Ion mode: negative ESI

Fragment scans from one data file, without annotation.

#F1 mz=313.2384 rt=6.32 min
251.2381|35, 313.2386|100

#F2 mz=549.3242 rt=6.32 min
89.0243|25, 112.9856|100, 115.9207|25, 116.9285|34, 174.9561|47, 257.2123|14, 271.2280|15, 279.1636|32, 291.2003|14, 293.2124|81, 294.2156|14, 295.2279|34, 297.2436|35, 311.1688|81, 311.2229|20, 312.1722|14, 313.2386|32, 323.2229|14, 344.2803|22, 380.2808|24, 388.2707|45, 390.2866|40, 433.2363|18, 452.2785|18, 455.2804|24, 457.2969|20, 473.2910|24, 475.3069|15, 478.2939|35, 489.2864|17, 489.3222|15, 501.1767|29, 505.3173|41, 529.3293|27, 540.3309|15, 549.3242|55

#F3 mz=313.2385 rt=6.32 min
251.2383|37, 313.2389|100

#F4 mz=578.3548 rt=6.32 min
578.3547|100

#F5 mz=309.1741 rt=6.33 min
309.1743|100

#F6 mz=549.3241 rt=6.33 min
549.3272|100

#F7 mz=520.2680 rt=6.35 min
520.2682|100

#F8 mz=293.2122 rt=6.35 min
113.0972|4, 293.2126|100

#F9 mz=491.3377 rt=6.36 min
441.3011|31, 459.3118|100

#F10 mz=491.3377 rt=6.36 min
441.3009|35, 459.3118|100

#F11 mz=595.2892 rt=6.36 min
595.2895|100

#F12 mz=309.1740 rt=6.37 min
96.9601|9, 309.1740|100

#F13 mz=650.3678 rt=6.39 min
646.3731|100, 647.3766|35, 650.3682|78

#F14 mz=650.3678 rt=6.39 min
614.3915|41, 650.3685|100

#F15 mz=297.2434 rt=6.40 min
279.2332|6, 297.2436|100

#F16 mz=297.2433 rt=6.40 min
297.1558|10, 297.2437|100

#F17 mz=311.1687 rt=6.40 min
293.2124|5, 311.1688|100

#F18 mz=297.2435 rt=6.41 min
297.2436|100

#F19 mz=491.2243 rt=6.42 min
378.0955|4, 379.0988|8, 491.2250|100

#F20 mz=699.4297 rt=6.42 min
61.9880|100

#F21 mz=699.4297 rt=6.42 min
61.9880|100

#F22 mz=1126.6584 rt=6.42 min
377.0921|22, 489.2184|100, 636.4346|52

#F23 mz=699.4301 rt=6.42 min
61.9881|100

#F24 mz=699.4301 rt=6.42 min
61.9881|100

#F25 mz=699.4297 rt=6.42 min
61.9880|100, 341.2195|2, 636.4357|4, 699.4301|30

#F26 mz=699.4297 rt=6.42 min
61.9880|100, 636.4352|4, 699.4292|30

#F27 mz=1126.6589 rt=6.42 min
341.2200|22, 349.0984|31, 489.2186|100

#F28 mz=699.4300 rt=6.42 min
61.9882|100, 341.2195|2, 636.4351|3, 699.4308|23

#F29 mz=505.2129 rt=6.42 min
304.0978|8, 373.1686|10, 505.2122|100

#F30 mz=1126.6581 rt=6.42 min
341.2191|21, 349.0982|30, 377.0915|19, 489.2183|100

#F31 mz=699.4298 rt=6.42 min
61.9880|100, 636.4338|4, 699.4302|31

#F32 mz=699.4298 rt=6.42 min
61.9881|100, 636.4346|3, 699.4290|28

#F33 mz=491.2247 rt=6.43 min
489.2182|100, 491.2244|7

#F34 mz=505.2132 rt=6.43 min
280.2363|15, 505.2119|100

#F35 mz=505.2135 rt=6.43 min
280.2368|25, 373.1690|21, 505.2112|100

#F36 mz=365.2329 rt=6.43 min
72.9929|100, 365.2333|53

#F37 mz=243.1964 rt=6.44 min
243.1965|100

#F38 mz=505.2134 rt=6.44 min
489.2184|100, 490.2213|36, 491.2244|7

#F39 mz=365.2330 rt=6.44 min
72.9929|100, 365.2336|46

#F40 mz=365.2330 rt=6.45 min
72.9929|100, 365.2338|14
